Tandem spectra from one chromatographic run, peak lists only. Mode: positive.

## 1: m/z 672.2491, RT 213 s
152.0113;7
172.9860;9
249.1703;48
250.1740;10
267.1818;6
302.0353;5
349.1877;7
381.1808;6
418.2141;13
436.2256;15
478.2381;9
496.2483;7
568.2349;100
569.2390;33
570.2419;6
571.1965;11
586.2451;5
626.3987;14
627.4012;5
628.2567;42
629.2591;13
672.2490;69

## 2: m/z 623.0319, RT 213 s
289.9295;4
291.9264;5
331.9448;10
351.9501;5
353.9461;5
393.9646;17
413.9698;8
415.9671;13
455.9847;15
457.9817;4
475.9901;17
477.9848;24
540.0024;76
541.0074;10
558.0162;29
623.0321;100

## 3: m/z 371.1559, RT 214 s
88.9768;6
95.0571;6
97.0711;4
109.0750;10
114.0119;5
127.0889;7
136.0155;5
142.0091;59
143.0120;5
144.0050;4
156.1166;27
159.0621;100
160.0650;11
170.0066;12
174.1289;37
175.1307;4
185.0774;4
227.0341;6
271.0471;6
299.0441;4
300.1487;5
327.0387;4

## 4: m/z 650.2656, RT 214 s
84.0143;9
102.0287;5
130.0255;19
151.0890;5
185.0773;5
216.0347;15
234.0452;100
235.0489;12
249.1708;38
250.1702;6
262.0400;8
280.0534;37
293.2018;5
350.2260;4
357.1492;4
381.1505;6
482.2344;8
500.2487;8
510.2332;4
528.2404;31
529.2450;6
546.2551;6

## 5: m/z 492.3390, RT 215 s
83.0554;4
95.0318;16
95.0569;4
111.0547;4
113.0445;29
120.0564;5
123.0911;4
132.0784;4
157.0636;5
159.0619;8
185.0778;5
186.0862;4
221.1365;7
251.1229;15
359.1544;5
387.2510;7
389.2729;100
390.2756;23
391.2792;6
446.3300;4
448.3489;60
449.3523;19

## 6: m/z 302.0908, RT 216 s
121.0401;2
127.0073;1
215.0406;3
243.0374;32
244.0420;6
257.0549;2
258.0620;100
259.0654;13
260.0666;2
284.0781;2
286.0562;2
302.0906;86

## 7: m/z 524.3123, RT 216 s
127.0076;18
145.0202;5
185.0790;6
186.0867;3
209.0935;4
213.1122;3
237.1285;3
249.1295;3
293.1204;4
293.1632;2
311.1320;8
403.2339;15
404.2349;5
421.2459;100
422.2491;30
423.2448;8
437.2395;3
465.2370;2
478.3082;3
480.3230;54
481.3234;19
482.3285;6

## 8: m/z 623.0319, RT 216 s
269.9253;4
289.9313;8
291.9257;4
295.2154;4
329.9518;5
331.9448;9
351.9489;6
393.9643;21
413.9721;13
415.9665;16
455.9828;18
457.9794;5
475.9899;22
477.9863;36
540.0035;91
541.0073;10
558.0153;25
559.0225;5
623.0320;100

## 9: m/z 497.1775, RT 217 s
95.0316;22
113.0447;47
125.0721;7
139.0883;7
171.0812;10
251.1119;12
273.0992;7
273.1749;10
279.1592;14
291.1834;18
309.1923;13
310.1985;6
321.0657;9
349.1887;27
367.2010;16
391.2882;100
392.2908;28
399.2303;7
419.1404;9
450.3642;74
451.3664;28
478.2578;14

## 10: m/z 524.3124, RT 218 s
86.0677;6
95.0321;20
127.0076;21
185.0793;27
186.0858;11
225.1075;5
311.1320;8
392.0335;6
403.2343;6
419.2289;5
421.2463;66
421.3002;100
422.2504;19
422.3040;26
423.2447;6
423.3037;5
465.2365;6
480.3208;34
480.3756;61
481.3252;9
481.3806;21
509.0935;9

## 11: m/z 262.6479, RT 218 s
81.0395;7
93.0404;6
95.0319;24
95.0571;18
105.0430;12
119.0604;10
121.0142;14
121.0749;11
125.9976;9
127.0077;100
133.0788;9
139.0268;38
145.0789;7
152.9899;7
153.0697;7
154.1137;7
171.0013;7
181.0678;9
185.0797;14
186.0871;35
198.1057;45
230.0800;9

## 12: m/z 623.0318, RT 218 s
331.9453;12
351.9504;6
393.9615;19
413.9699;9
415.9686;9
455.9824;14
457.9794;5
475.9911;16
477.9856;35
540.0038;88
541.0101;10
558.0161;25
623.0303;100

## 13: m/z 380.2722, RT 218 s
105.0429;1
154.1363;1
182.1346;100
183.1382;11
224.1483;4
228.1452;1
278.1602;1
362.2633;2
380.2717;67

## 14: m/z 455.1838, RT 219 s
86.0667;1
121.0746;2
172.9856;14
185.0802;1
196.1515;2
212.1842;1
239.0741;2
265.1678;2
266.1702;1
305.1609;74
306.1637;14
307.1654;2
323.1722;47
324.1762;11
339.1380;3
341.1715;2
357.1491;5
365.1847;11
366.1881;3
437.1740;2
453.2873;2
455.1833;100

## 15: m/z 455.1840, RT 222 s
110.0448;12
120.0554;13
127.0086;17
147.0938;14
153.1154;25
172.9847;14
181.1131;15
185.0783;19
196.1493;26
207.1213;17
209.1117;22
239.0733;18
305.1595;42
323.1736;38
324.1727;13
340.2127;14
349.1898;19
365.1912;11
452.3098;21
453.2491;11
453.2993;19
455.1847;100

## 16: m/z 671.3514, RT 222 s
116.0450;2
158.0344;12
210.0703;21
211.0732;3
212.0853;2
228.0820;2
255.0945;2
256.0796;3
273.1061;24
274.1097;4
410.2829;3
549.3253;10
550.3284;3
567.3375;100
568.3406;37
569.3444;7
585.3479;5
586.3484;2
627.3601;37
628.3646;15
629.3676;3
671.3506;66

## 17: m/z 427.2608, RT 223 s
84.0524;5
97.0376;4
105.0412;8
109.0739;4
121.0772;4
123.0544;5
127.0087;7
137.0716;4
144.0575;4
144.0781;13
145.0797;4
148.0540;4
184.1502;16
185.0770;13
186.0883;4
191.0112;5
217.0768;4
230.1554;6
323.1734;5
425.1725;5
425.2443;41
427.2594;100

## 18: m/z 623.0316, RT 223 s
289.9274;4
331.9441;7
351.9495;6
393.9644;17
413.9701;8
415.9662;9
416.9535;4
455.9817;13
457.9813;5
475.9908;16
477.9844;26
540.0027;75
541.0074;7
558.0134;22
623.0317;100

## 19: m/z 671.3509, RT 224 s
116.0449;5
158.0343;19
177.0350;9
210.0702;27
211.0725;3
234.0449;4
234.0966;3
256.0786;6
273.1064;31
274.1097;5
410.2853;5
480.2449;8
498.2557;5
549.3276;8
550.3281;3
567.3380;100
568.3403;38
569.3442;7
585.3505;5
627.3593;34
628.3622;14
671.3505;56

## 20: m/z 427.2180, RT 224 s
95.0563;1
141.0682;1
151.0902;1
173.0946;1
185.0777;1
187.0652;1
196.1516;2
236.1331;1
244.1356;1
280.1204;1
293.1989;2
297.1490;16
298.1535;3
307.1339;1
325.1445;1
353.1414;4
354.1453;1
394.2850;1
409.2079;5
410.2128;1
425.2412;3
427.2174;100

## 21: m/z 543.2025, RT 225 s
126.9756;5
172.9856;69
173.9875;3
209.1247;4
249.1700;4
250.1738;3
289.1649;12
307.1776;21
308.1782;4
341.1553;4
349.1903;10
367.1993;6
393.1814;6
411.1898;4
439.1883;100
440.1913;27
441.1939;5
457.2017;5
499.2137;15
500.2140;4
540.3644;3
543.2024;51

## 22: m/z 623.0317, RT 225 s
289.9327;5
290.9154;4
331.9447;10
351.9513;5
393.9637;15
413.9681;8
415.9669;11
455.9812;14
457.9767;4
475.9899;15
477.9877;26
540.0048;89
541.0045;8
558.0134;24
623.0314;100

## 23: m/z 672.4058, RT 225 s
153.1045;3
177.0344;2
184.0702;1
185.0788;3
186.0857;2
217.0805;4
222.0660;3
248.1615;5
251.0702;1
253.1464;2
276.1582;18
277.1606;3
281.1432;7
309.1396;100
310.1431;20
311.1390;6
353.1312;3
610.4030;1
628.4145;50
629.4177;24
630.4169;6
672.4052;15

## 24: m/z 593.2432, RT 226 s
133.0788;4
247.1919;5
249.1705;5
257.1750;4
265.2024;13
275.1884;22
276.1909;5
293.1989;100
294.2034;24
309.1439;5
311.2113;27
312.2133;7
333.1945;4
351.2095;7
361.1923;4
379.2036;40
380.2061;13
397.2161;11
425.2118;6
460.2859;7
461.2875;4
591.3123;5

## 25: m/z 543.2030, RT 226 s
127.0084;20
140.0479;10
159.0960;11
172.9846;71
175.0370;11
261.0984;13
289.1648;14
307.1786;24
349.1899;11
367.1994;11
411.1923;15
439.1902;100
440.1921;27
443.2304;11
457.2074;20
459.2203;20
496.3135;17
499.2106;23
540.3630;28
541.2698;13
541.3647;13
543.2017;56

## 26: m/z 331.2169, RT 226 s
105.0422;8
127.0076;8
131.0589;7
143.0622;7
145.0782;8
157.0806;12
159.0944;11
161.0755;9
185.0794;11
186.0845;6
187.0890;7
190.0885;5
195.0403;8
197.0373;6
217.0802;9
218.0861;6
243.0377;20
251.0710;10
252.0735;8
253.0678;6
258.0618;100
259.0659;21

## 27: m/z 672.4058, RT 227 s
153.1045;5
184.0711;2
185.0788;4
186.0859;3
217.0802;5
222.0666;4
234.0437;2
248.1604;6
253.1464;2
276.1583;19
277.1612;3
281.1433;7
282.1464;1
308.1333;1
309.1397;100
310.1432;23
311.1388;5
353.1326;2
628.4144;34
629.4172;15
630.4147;4
672.4056;9

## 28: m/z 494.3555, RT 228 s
95.0317;28
95.0569;7
107.0590;4
119.0609;5
127.0081;4
130.0258;5
141.1058;6
261.0950;6
291.1865;5
352.2175;4
360.1913;5
378.2003;10
379.2009;9
389.2747;4
391.2875;100
392.2918;30
396.2059;5
450.3651;54
451.3665;23
452.3641;4
456.2331;8
457.2355;5

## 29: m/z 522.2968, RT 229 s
127.0076;35
137.0727;3
145.0204;4
151.0895;11
179.0862;2
186.0877;2
235.1105;7
261.0974;3
267.1023;5
275.1897;4
293.1982;16
294.2024;4
401.2197;3
417.2168;3
419.2305;66
420.2340;21
421.2328;6
435.2237;2
478.3052;100
479.3089;31
480.3102;11
522.2972;3

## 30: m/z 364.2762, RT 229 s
70.0318;6
95.0568;8
105.0419;5
107.0586;5
127.0088;10
135.0951;9
139.0890;8
149.0746;5
151.0884;9
152.9906;5
159.0950;5
172.1098;6
186.0855;9
196.9967;5
210.1344;7
235.0777;8
249.0874;5
307.1011;5
322.2649;9
335.0986;8
362.2570;8
364.2761;100

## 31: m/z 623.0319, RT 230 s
289.9297;4
331.9454;8
351.9493;6
353.2195;8
393.9623;19
395.9587;5
413.9695;11
415.9688;13
455.9821;14
457.9779;5
475.9891;19
477.9859;31
478.9786;5
540.0036;83
541.0071;7
558.0168;24
623.0322;100

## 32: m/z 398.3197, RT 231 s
95.0571;3
102.0272;4
126.1034;3
130.0985;4
140.1205;3
154.1006;2
158.0958;13
168.1199;2
172.1125;2
182.1705;25
183.1741;3
200.1829;61
201.1864;10
226.1638;13
227.1677;2
228.1796;11
242.1961;12
243.2007;2
340.2753;5
362.2958;2
380.3073;4
398.3195;100

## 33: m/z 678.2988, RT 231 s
84.0147;9
102.0276;4
130.0255;17
216.0344;12
234.0453;100
235.0489;11
262.0422;9
276.2205;4
277.2038;20
278.2071;5
280.0544;33
281.0565;3
353.2196;5
427.2333;4
492.2545;3
504.3639;3
510.2664;8
528.2789;8
538.2643;3
556.2724;27
557.2743;9
574.2867;6

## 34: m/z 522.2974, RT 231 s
127.0078;37
128.0103;3
129.0035;2
137.0724;4
145.0209;5
151.0899;11
177.1088;2
235.1106;6
247.1910;3
249.0915;3
267.1032;3
275.1877;3
293.1994;18
294.2053;3
401.2202;2
419.2305;66
420.2336;21
421.2333;5
478.3063;100
479.3087;35
480.3087;10
522.2946;2

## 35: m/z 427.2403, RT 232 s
105.0420;1
107.0600;1
119.0605;2
135.0552;1
365.0700;1
367.2156;51
368.2191;13
369.2235;2
385.2336;1
425.2417;1
427.2397;100

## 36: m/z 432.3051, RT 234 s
95.0581;2
105.0427;45
106.0462;5
117.0438;2
119.0602;4
120.0553;1
122.0713;2
132.0583;1
135.0583;2
192.0833;13
193.0868;2
216.1575;20
217.1605;5
234.1694;43
235.1738;9
262.1660;9
263.1683;2
276.1831;10
277.1856;2
374.2629;4
414.2932;3
432.3049;100

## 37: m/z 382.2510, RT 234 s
91.0256;4
95.0578;8
109.0750;3
121.0741;3
122.0724;3
138.1049;4
151.0896;76
152.0933;6
159.0960;4
161.0748;4
166.1015;27
167.1060;4
177.1087;5
184.1139;87
185.1175;8
212.1107;22
213.1123;5
230.1228;100
231.1266;12
293.1984;9
380.2709;3
382.2525;3

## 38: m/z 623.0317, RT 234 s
289.9312;4
331.9422;8
351.9517;6
353.9443;5
393.9626;21
413.9702;12
415.9651;9
455.9839;14
457.9759;4
475.9904;16
477.9852;33
540.0034;79
541.0070;9
558.0146;25
623.0314;100

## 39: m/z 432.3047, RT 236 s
95.0560;6
105.0425;43
107.0590;7
117.0436;21
119.0594;35
123.0547;9
133.0408;16
135.0548;9
151.0532;7
159.0579;6
185.0811;6
218.1725;6
227.1093;7
234.1689;26
244.1388;29
262.1649;26
374.2598;7
414.2951;7
416.3106;29
417.3082;7
430.2846;11
432.3041;100

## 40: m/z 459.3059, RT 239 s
107.0580;6
109.0751;7
121.0758;9
135.0563;5
149.1103;13
153.0685;7
167.0855;7
175.0912;11
189.0726;12
191.1239;6
209.1362;9
213.1102;10
215.1265;6
231.1224;23
247.1176;10
247.1906;7
265.2026;10
275.1874;18
293.1992;100
294.2018;14
311.2107;13
379.2025;18

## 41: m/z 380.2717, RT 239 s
70.0335;1
84.0512;1
95.0568;3
119.0584;2
137.0726;2
155.0850;3
182.1344;100
183.1373;12
202.1265;1
237.0982;2
255.1109;2
273.1242;3
293.1958;1
317.2350;4
380.2716;38

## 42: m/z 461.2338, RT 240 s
93.0421;7
95.0566;7
105.0420;7
109.0738;10
121.0749;9
135.0923;6
139.0872;6
142.0624;6
153.0683;7
154.0643;12
161.1104;6
165.0443;14
173.1102;6
247.1913;9
265.2025;14
275.1866;27
276.1905;6
293.1986;100
294.2023;24
311.2103;18
379.2046;20
459.1892;13

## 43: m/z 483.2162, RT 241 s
105.0426;6
119.0628;8
127.0074;9
145.0793;6
172.9845;14
186.0848;7
202.0893;6
236.1320;16
237.1374;7
277.1242;7
293.1995;5
333.1938;79
334.1975;17
351.2065;50
352.2045;8
379.2312;6
393.2151;7
464.2928;5
468.3298;15
480.3339;5
481.2874;53
483.2150;100

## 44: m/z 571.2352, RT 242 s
127.0093;7
172.9850;70
173.9897;6
185.0778;7
277.2013;7
317.2014;17
335.2067;23
336.2115;8
369.1935;6
377.2244;10
395.2337;6
439.2335;6
440.2211;18
441.2202;8
467.2203;100
468.2237;26
527.2461;15
528.3160;5
568.3939;10
569.2530;6
569.3050;8
571.2317;51

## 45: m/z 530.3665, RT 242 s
121.0760;2
127.0071;2
144.0802;4
184.0553;4
185.0765;2
236.1340;100
237.1374;7
279.1457;2
305.1620;2
390.2394;8
412.2638;2
430.2730;8
476.3282;2
494.3439;9
495.3495;4
496.3602;6
512.3541;18
513.3607;7
514.3708;21
515.3746;5
528.3516;3
530.3671;8

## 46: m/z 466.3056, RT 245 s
105.0423;9
109.0748;10
127.0077;62
136.0377;15
139.0080;9
139.0518;8
212.1041;64
213.1098;19
219.1555;8
234.1693;18
237.1267;42
238.1292;8
253.1230;100
254.1269;13
255.1270;16
311.1913;35
319.1755;11
337.1899;10
363.2374;83
364.2415;17
422.3123;48
423.3167;19

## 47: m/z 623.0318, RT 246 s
269.9245;5
289.9298;6
331.9441;8
351.9507;9
393.9632;21
413.9716;12
415.9659;12
455.9832;16
457.9754;5
475.9897;20
477.9854;27
478.9819;5
540.0037;89
541.0068;11
558.0148;29
623.0322;100

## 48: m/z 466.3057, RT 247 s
105.0427;13
127.0079;70
128.0117;6
139.0092;10
143.0042;6
185.0792;6
212.1046;57
213.1088;15
234.1706;27
237.1269;38
238.1300;5
253.1225;100
254.1258;14
255.1213;13
268.1344;7
293.1978;9
311.1925;20
312.1969;7
363.2379;66
364.2427;17
422.3136;40
423.3170;12

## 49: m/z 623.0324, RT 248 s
289.9305;6
331.9438;12
351.9537;6
353.9487;4
393.9631;19
413.9703;14
415.9678;12
455.9830;16
457.9749;6
475.9890;20
477.9854;37
478.9804;4
540.0045;82
541.0067;8
558.0166;28
623.0310;100

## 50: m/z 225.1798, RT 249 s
83.0186;4
83.0556;43
84.0473;3
93.0409;7
100.0849;22
103.0275;2
105.0414;5
107.0221;3
107.0597;6
109.0395;2
109.0747;5
119.0595;4
120.0636;2
143.0949;92
151.1175;5
164.9943;2
165.1265;2
184.0701;2
190.9831;4
207.0142;3
208.9982;6
225.1798;100

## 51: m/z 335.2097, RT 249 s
81.0380;9
91.0255;11
93.0406;10
105.0429;15
107.0578;13
119.0584;11
125.9998;14
127.0066;21
133.0786;13
145.0782;18
147.0941;9
170.0558;12
171.0966;12
173.0729;9
173.1098;11
185.0781;100
186.0843;13
229.0708;12
232.1927;12
251.1327;10
333.1928;11
335.2109;54

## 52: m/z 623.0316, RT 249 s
269.9247;4
289.9314;7
329.9480;4
331.9438;8
333.9424;4
351.9529;8
353.9484;4
393.9641;16
395.9576;4
413.9737;14
415.9678;11
455.9809;18
457.9784;4
475.9890;16
477.9862;30
540.0041;83
541.0112;8
558.0159;27
623.0323;100

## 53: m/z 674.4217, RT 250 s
125.9995;3
127.0086;3
185.0789;100
186.0839;21
187.0765;5
228.0616;1
229.0715;9
230.0797;22
231.0811;4
612.4183;4
613.4275;2
630.4299;24
631.4329;12
632.4326;4
633.4342;1
656.4102;1
674.4203;18

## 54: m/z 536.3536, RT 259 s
174.1291;2
184.0534;8
236.1355;1
431.2710;2
433.2878;18
434.2885;6
435.2875;2
447.2648;7
448.2701;1
449.2817;100
450.2853;27
451.2879;3
459.2684;6
460.2686;2
471.1830;1
477.2773;7
478.2836;2
533.3789;5
534.3788;4
536.3517;17

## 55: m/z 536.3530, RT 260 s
104.0788;1
174.1272;2
184.0535;3
431.2694;3
433.2869;20
434.2909;6
435.2938;1
447.2656;9
448.2697;2
449.2820;100
450.2864;29
451.2894;5
459.2672;11
460.2724;3
477.2776;7
478.2794;2
536.3524;16

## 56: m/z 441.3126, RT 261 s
81.0399;12
95.0577;9
105.0424;8
107.0594;9
109.0743;13
119.0605;11
121.0760;8
135.0936;9
145.0809;13
161.0740;9
161.1090;9
165.1406;8
173.0749;13
173.1129;10
193.1410;9
195.0999;11
197.1167;10
215.1249;9
231.1225;9
293.2021;15
439.2754;9
441.3130;100

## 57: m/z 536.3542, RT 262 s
104.0794;2
174.1294;1
184.0527;8
335.2095;5
369.1832;1
431.2704;2
433.2871;17
434.2882;6
447.2679;11
448.2714;2
449.2816;100
450.2860;30
451.2882;5
459.2665;12
460.2662;3
475.2619;1
477.2767;5
478.2830;3
533.3749;1
534.3196;1
534.3782;2
536.3535;22

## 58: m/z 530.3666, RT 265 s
144.0780;6
236.1337;100
237.1368;13
290.1466;6
402.2411;6
412.2624;5
414.2784;5
424.2623;8
431.2698;4
442.2746;51
443.2770;16
444.2800;2
447.2684;18
475.2616;3
478.3502;7
494.3420;7
495.3516;3
496.3599;38
497.3609;9
512.3535;22
513.3582;9
527.3190;3

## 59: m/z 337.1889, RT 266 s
91.0277;5
105.0437;8
123.0902;3
124.9912;3
125.9986;4
127.0070;7
145.0797;6
147.0976;3
149.0727;4
157.0789;4
170.0539;4
171.0561;3
185.0785;16
186.0847;4
187.0715;3
199.1304;4
217.1062;4
232.1920;5
302.2565;3
335.1730;13
335.2083;13
337.1872;100

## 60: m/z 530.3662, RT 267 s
117.0529;3
144.0784;8
160.0761;8
234.1193;5
236.1340;100
237.1370;13
290.1462;12
304.1644;4
318.1810;3
372.2300;4
384.2298;7
402.2419;64
403.2450;17
442.2733;4
447.2652;4
478.3496;7
494.3412;8
495.3474;3
496.3586;39
497.3644;12
512.3552;25
513.3583;10

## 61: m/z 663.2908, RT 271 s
81.0402;1
95.0571;2
98.9565;4
109.0741;1
121.0753;2
123.0914;1
154.9883;20
173.0012;4
211.0196;3
229.0312;7
234.9607;4
247.0428;3
263.2240;2
290.9914;3
309.0027;2
319.2530;1
337.2640;100
338.2677;25
339.2707;3
383.0419;1
401.0511;1
473.2612;3

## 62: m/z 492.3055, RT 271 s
86.0675;3
95.0567;2
104.0796;24
105.0811;2
119.0594;2
121.0762;2
124.9745;5
166.0406;2
175.1268;1
184.0541;100
185.0572;7
229.1803;4
230.1848;2
236.1376;2
258.0981;3
309.2302;4
311.2473;5
403.2369;4
404.2392;2
474.2947;5
490.3060;2
492.3036;11

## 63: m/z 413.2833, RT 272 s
79.0248;1
81.0400;1
84.9996;1
91.0245;7
95.0583;2
104.0378;1
105.0430;3
107.0582;11
111.0162;1
117.0446;2
119.0599;100
120.0632;6
121.0756;2
129.0268;1
133.0414;4
133.0767;1
135.0568;20
136.0602;2
157.0788;2
261.2064;1
394.2494;3
411.1978;1

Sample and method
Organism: Aureoboletus mirabilis
Acquired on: impact HD
Sample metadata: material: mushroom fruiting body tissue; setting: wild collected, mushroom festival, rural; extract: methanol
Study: Mount Pisgah Mushrooms 2019 Samples
